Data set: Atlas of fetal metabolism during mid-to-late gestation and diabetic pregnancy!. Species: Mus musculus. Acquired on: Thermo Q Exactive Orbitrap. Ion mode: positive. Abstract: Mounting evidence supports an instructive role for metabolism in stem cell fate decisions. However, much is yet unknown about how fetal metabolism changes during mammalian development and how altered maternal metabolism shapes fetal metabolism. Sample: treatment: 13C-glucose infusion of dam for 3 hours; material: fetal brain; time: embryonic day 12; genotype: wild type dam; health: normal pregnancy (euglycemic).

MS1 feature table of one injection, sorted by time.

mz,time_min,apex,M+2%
316.067,1.14,6.3e3,-
333.167,1.14,6.2e3,-
104.082,1.14,5.4e3,-
166.064,1.14,5.1e3,-
155.117,1.20,5.0e3,-
212.126,1.26,4.5e4,-
509.278,1.36,1.6e5,-
738.505,1.46,2.4e5,-
625.513,1.46,2.4e5,-
89.842,1.46,2.4e5,-
84.731,1.46,1.8e5,-
772.584,1.51,2.5e5,-
87.063,1.51,2.4e5,-
424.362,1.51,2.2e5,-
78.279,1.51,2.1e5,-
650.437,1.55,2.5e5,-
297.241,1.55,2.0e5,-
149.023,1.55,1.8e5,-
165.163,1.60,2.5e5,-
97.100,1.60,2.5e5,-
70.820,1.60,2.4e5,-
467.382,1.60,2.4e5,-
118.065,1.60,2.3e5,-
81.618,1.60,2.3e5,-
163.147,1.60,2.2e5,-
240.231,1.60,2.1e5,-
105.070,1.60,1.6e5,-
135.116,1.64,2.4e5,-
267.122,1.64,2.3e5,-
272.185,1.69,2.2e5,-
306.205,1.69,2.1e5,-
327.336,1.74,2.4e5,-
323.232,1.74,2.2e5,-
336.248,1.74,1.9e5,-
401.336,1.74,1.7e5,-
228.195,1.79,2.2e5,-
359.253,1.79,2.2e5,-
273.289,1.84,2.1e5,-
906.595,1.84,1.9e5,-
191.164,1.84,1.8e5,-
468.307,1.89,2.0e5,-
840.570,1.89,1.8e5,-
186.112,1.93,2.1e5,-
185.117,1.93,1.7e5,-
141.090,1.93,1.5e5,-
167.106,1.98,2.3e5,-
144.101,1.98,2.0e5,-
143.106,1.98,1.7e5,-
236.165,1.98,1.6e5,-
243.170,1.98,1.5e5,-
175.089,1.98,1.3e5,-
301.127,2.02,2.5e5,-
172.116,2.02,1.8e5,-
121.101,2.02,1.6e5,-
125.096,2.02,1.3e5,-
194.117,2.07,1.4e5,-
71.085,2.07,1.1e5,-
206.138,2.07,9.0e4,-
302.244,2.12,2.0e5,-
129.091,2.12,6.1e4,-
197.093,2.17,1.8e5,-
192.068,2.17,1.8e5,-
125.071,2.17,9.4e4,-
383.325,2.17,8.3e4,-
199.169,2.17,8.1e4,-
326.324,2.17,7.4e4,-
469.398,2.17,6.8e4,-
181.062,2.17,6.2e4,-
282.109,2.22,1.7e5,-
219.174,2.22,6.9e4,-
172.096,2.22,6.0e4,-
381.296,2.27,1.5e5,-
100.076,2.27,9.6e4,-
260.148,2.27,8.2e4,-
209.138,2.27,7.5e4,-
228.122,2.27,5.8e4,-
314.323,2.27,4.7e4,-
171.120,2.33,1.4e5,-
590.358,2.33,1.3e5,-
146.072,2.33,1.1e5,-
214.154,2.33,9.0e4,-
301.106,2.33,8.5e4,-
86.060,2.33,7.6e4,-
579.367,2.33,7.5e4,-
173.117,2.33,6.5e4,-
245.135,2.33,6.3e4,-
354.166,2.33,5.5e4,-
201.112,2.33,3.8e4,-
282.214,2.38,1.3e5,-
136.061,2.38,8.5e4,-
120.055,2.38,6.4e4,-
174.021,2.38,5.5e4,-
838.554,2.38,5.5e4,-
303.113,2.38,5.4e4,-
152.070,2.38,5.1e4,-
183.101,2.38,4.2e4,-
282.230,2.43,2.4e5,-
204.122,2.43,2.0e5,-
223.117,2.43,1.2e5,-
282.248,2.43,1.1e5,-
304.210,2.43,9.7e4,-
247.172,2.43,8.3e4,-
136.021,2.43,7.5e4,-
246.133,2.43,3.9e4,-
79.022,2.48,1.1e5,-
132.102,2.48,8.8e4,-
159.112,2.48,8.6e4,-
257.148,2.48,7.0e4,-
155.081,2.48,5.0e4,-
102.055,2.48,4.6e4,-
509.183,2.48,4.4e4,-
404.326,2.53,9.8e4,-
233.914,2.53,8.5e4,-
235.912,2.53,6.9e4,-
123.040,2.53,6.1e4,-
150.058,2.53,6.0e4,-
207.123,2.53,4.3e4,-
240.143,2.59,1.1e5,-
262.023,2.59,8.5e4,-
244.263,2.59,8.1e4,-
161.092,2.59,6.1e4,-
167.092,2.59,5.7e4,-
188.091,2.59,5.0e4,-
237.195,2.59,3.0e4,-
212.128,2.64,1.0e5,-
123.019,2.64,5.5e4,-
635.330,2.64,4.1e4,-
189.113,2.64,4.0e4,-
170.092,2.64,3.9e4,-
97.040,2.64,2.6e4,-
169.133,2.64,2.6e4,-
176.128,2.69,9.3e4,-
212.083,2.69,6.5e4,-
247.110,2.69,6.4e4,-
154.049,2.69,3.8e4,-
139.075,2.69,3.7e4,-
266.138,2.69,2.6e4,-
146.027,2.74,1.6e5,22
250.093,2.74,8.2e4,-
147.076,2.74,6.2e4,-
291.190,2.74,4.7e4,-
175.115,2.74,3.8e4,-
175.050,2.74,3.7e4,-
200.139,2.74,3.0e4,-
81.045,2.74,1.7e4,-
234.133,2.79,1.1e5,-
139.050,2.79,8.6e4,-
380.086,2.79,6.2e4,-
124.039,2.79,4.9e4,-
509.278,2.79,2.1e4,-
170.081,2.85,4.5e4,-
122.081,2.85,3.7e4,-
173.080,2.85,2.6e4,-
216.066,2.85,2.3e4,-
280.162,2.85,1.8e4,-
74.097,2.85,1.7e4,-
232.142,2.90,4.8e4,-
232.117,2.90,3.7e4,-
232.194,2.90,3.2e4,-
154.061,2.90,2.7e4,-
236.112,2.90,2.3e4,-
297.144,2.90,2.0e4,-
150.055,2.95,8.3e4,-
286.102,2.95,6.6e4,-
140.034,2.95,5.7e4,-
212.177,2.95,3.2e4,-
224.185,2.95,2.7e4,-
221.015,2.95,2.6e4,-
232.059,2.95,2.4e4,-
309.325,3.01,1.0e5,-
240.101,3.01,9.3e4,-
245.149,3.01,5.7e4,-
462.150,3.01,4.3e4,-
229.081,3.01,2.2e4,-
377.144,3.01,2.1e4,-
260.160,3.01,2.1e4,-
279.133,3.01,2.0e4,-
148.133,3.06,1.1e5,-
212.086,3.06,6.9e4,-
206.080,3.06,6.9e4,-
219.018,3.06,6.1e4,-
464.204,3.06,4.6e4,-
312.129,3.06,4.6e4,-
232.144,3.06,4.4e4,-
256.058,3.06,3.3e4,-
232.165,3.06,3.0e4,-
203.102,3.06,2.8e4,-
220.101,3.06,2.5e4,-
133.079,3.06,2.4e4,-
232.247,3.06,2.0e4,-
189.148,3.06,1.9e4,-
252.047,3.06,1.9e4,-
283.103,3.11,1.0e5,-
168.101,3.11,6.7e4,-
151.061,3.11,5.8e4,-
282.326,3.11,4.0e4,-
169.060,3.11,3.6e4,-
261.028,3.11,3.1e4,-
256.117,3.11,2.8e4,-
220.135,3.11,1.8e4,-
242.138,3.11,1.5e4,-
212.059,3.16,6.2e4,-
232.113,3.16,3.2e4,-
85.028,3.16,2.4e4,-
128.953,3.16,2.1e4,-
453.186,3.21,1.3e5,-
134.081,3.21,8.0e4,-
220.151,3.21,7.3e4,-
220.206,3.21,4.4e4,-
212.014,3.21,3.6e4,-
165.086,3.21,3.2e4,-
264.081,3.21,3.1e4,-
186.123,3.21,2.5e4,-
244.117,3.21,2.3e4,-
231.143,3.21,1.9e4,-
244.190,3.21,1.9e4,-
378.070,3.21,1.8e4,-
405.198,3.21,1.6e4,-
223.107,3.21,1.5e4,-
191.048,3.21,1.5e4,-
258.073,3.27,1.4e5,-
113.035,3.27,3.6e4,-
324.183,3.27,2.7e4,-
150.112,3.32,1.5e5,-
222.121,3.32,1.3e5,-
281.294,3.32,9.9e4,-
220.106,3.32,8.6e4,-
220.084,3.32,5.5e4,-
274.164,3.32,3.0e4,-
220.161,3.32,3.0e4,-
212.136,3.32,2.4e4,-
245.117,3.32,1.8e4,-
290.268,3.32,1.4e4,-
177.065,3.32,1.2e4,-
446.194,3.32,9.8e3,-
202.107,3.37,2.2e5,-
461.209,3.37,1.0e5,-
184.096,3.37,9.2e4,-
220.029,3.37,7.4e4,-
220.155,3.37,7.0e4,-
221.115,3.37,5.3e4,-
220.103,3.37,3.6e4,-
178.053,3.37,2.5e4,-
305.123,3.37,2.2e4,-
74.060,3.37,2.1e4,-
257.112,3.37,1.9e4,-
413.336,3.37,1.6e4,-
169.085,3.37,1.5e4,-
99.055,3.37,1.2e4,-
220.113,3.43,1.7e5,-
220.204,3.43,5.4e4,-
324.090,3.43,4.2e4,-
271.113,3.43,4.2e4,-
227.102,3.43,1.6e4,-
346.160,3.43,1.5e4,-
167.106,3.43,1.3e4,-
268.096,3.43,1.2e4,-
323.180,3.48,2.0e5,-
256.165,3.48,1.1e5,-
246.113,3.48,7.5e4,-
182.056,3.48,6.1e4,-
479.190,3.48,5.9e4,-
217.106,3.48,4.9e4,-
135.075,3.48,3.8e4,-
212.115,3.48,3.6e4,-
273.120,3.48,2.7e4,-
98.023,3.48,2.2e4,-
272.116,3.48,1.7e4,-
269.100,3.48,1.6e4,-
173.092,3.48,1.6e4,-
258.107,3.53,2.1e5,-
220.128,3.53,7.1e4,-
212.105,3.53,6.5e4,-
212.059,3.53,6.4e4,-
242.112,3.53,4.8e4,-
217.081,3.53,4.2e4,-
390.222,3.53,3.1e4,-
218.102,3.53,2.8e4,-
314.090,3.53,2.4e4,-
203.110,3.53,2.2e4,-
182.048,3.53,2.0e4,-
215.102,3.53,2.0e4,-
175.107,3.53,1.6e4,-
256.175,3.53,1.5e4,-
177.054,3.53,1.5e4,-
434.037,3.53,1.3e4,-
353.206,3.53,1.1e4,-
114.055,3.59,2.3e5,-
146.081,3.59,1.9e5,-
238.070,3.59,5.4e4,-
234.982,3.59,4.4e4,-
245.094,3.59,2.7e4,-
182.102,3.59,1.7e4,-
162.997,3.59,1.3e4,-
160.096,3.63,1.4e5,-
168.032,3.63,1.4e5,-
90.055,3.63,8.2e4,-
142.086,3.63,7.6e4,-
171.076,3.63,5.6e4,-
192.086,3.63,5.2e4,-
190.014,3.63,3.4e4,-
355.171,3.63,3.0e4,-
186.075,3.63,3.0e4,-
200.091,3.63,2.5e4,-
365.205,3.63,2.3e4,-
423.083,3.63,2.3e4,-
208.063,3.63,2.2e4,-
126.022,3.63,2.2e4,-
136.079,3.63,2.2e4,-
328.138,3.63,2.1e4,-
156.065,3.63,2.1e4,-
180.086,3.63,2.0e4,-
302.137,3.63,1.5e4,-
533.225,3.63,1.5e4,-
276.125,3.63,1.4e4,-
243.136,3.63,1.2e4,-
401.101,3.69,3.1e4,-
126.066,3.69,2.6e4,-
213.052,3.69,2.6e4,-
401.246,3.69,2.4e4,-
139.042,3.69,1.9e4,-
200.164,3.69,1.9e4,-
170.039,3.69,1.5e4,-
246.097,3.69,1.2e4,-
215.138,3.74,1.5e5,-
258.169,3.74,1.1e5,-
137.058,3.74,4.4e4,-
128.070,3.74,3.3e4,-
347.148,3.74,2.8e4,-
361.138,3.74,2.1e4,-
136.044,3.74,1.8e4,-
296.088,3.74,1.6e4,-
195.096,3.74,1.2e4,-
264.158,3.74,9.7e3,-
276.179,3.79,1.8e5,-
210.133,3.79,1.7e5,-
271.273,3.79,9.3e4,-
300.119,3.79,8.9e4,-
152.037,3.79,6.4e4,-
333.176,3.79,5.7e4,-
166.077,3.79,4.9e4,-
174.075,3.79,4.2e4,-
211.996,3.79,3.9e4,-
114.070,3.79,2.9e4,-
114.062,3.79,2.7e4,-
198.043,3.79,2.1e4,-
293.257,3.79,1.9e4,-
196.016,3.79,1.5e4,-
274.273,3.79,1.1e4,-
241.154,3.85,1.8e5,-
325.152,3.85,1.0e5,-
141.065,3.85,8.5e4,-
229.154,3.85,5.9e4,-
146.117,3.85,5.9e4,-
115.086,3.85,4.4e4,-
185.057,3.85,3.9e4,-
136.048,3.85,3.8e4,-
228.268,3.85,3.3e4,-
227.124,3.85,2.8e4,-
214.050,3.85,2.7e4,-
235.117,3.85,2.6e4,-
158.096,3.85,2.0e4,-
302.304,3.85,1.7e4,-
189.086,3.85,1.7e4,-
257.168,3.85,1.5e4,-
394.187,3.85,1.5e4,-
231.123,3.85,1.5e4,-
237.086,3.90,1.3e5,-
166.110,3.90,1.2e5,-
385.195,3.90,1.0e5,-
180.032,3.90,7.6e4,-
212.105,3.90,7.5e4,-
212.086,3.90,7.4e4,-
294.153,3.90,6.2e4,-
115.063,3.90,5.5e4,-
212.012,3.90,5.1e4,-
326.144,3.90,3.6e4,-
114.079,3.90,3.4e4,-
114.070,3.90,3.2e4,-
114.062,3.90,3.1e4,-
446.068,3.90,3.0e4,-
114.063,3.90,2.2e4,-
548.294,3.90,2.1e4,-
244.063,3.90,1.6e4,-
300.173,3.90,1.5e4,-
107.070,3.90,1.5e4,-
157.122,3.90,1.4e4,-
117.066,3.90,1.4e4,-
404.216,3.96,8.9e4,-
210.050,3.96,8.2e4,-
188.067,3.96,7.0e4,-
331.164,3.96,6.7e4,-
149.059,3.96,5.6e4,-
190.086,3.96,5.0e4,-
447.357,3.96,4.9e4,-
181.052,3.96,4.5e4,-
118.065,3.96,4.5e4,-
212.073,3.96,4.1e4,-
336.191,3.96,3.5e4,-
212.053,3.96,3.4e4,-
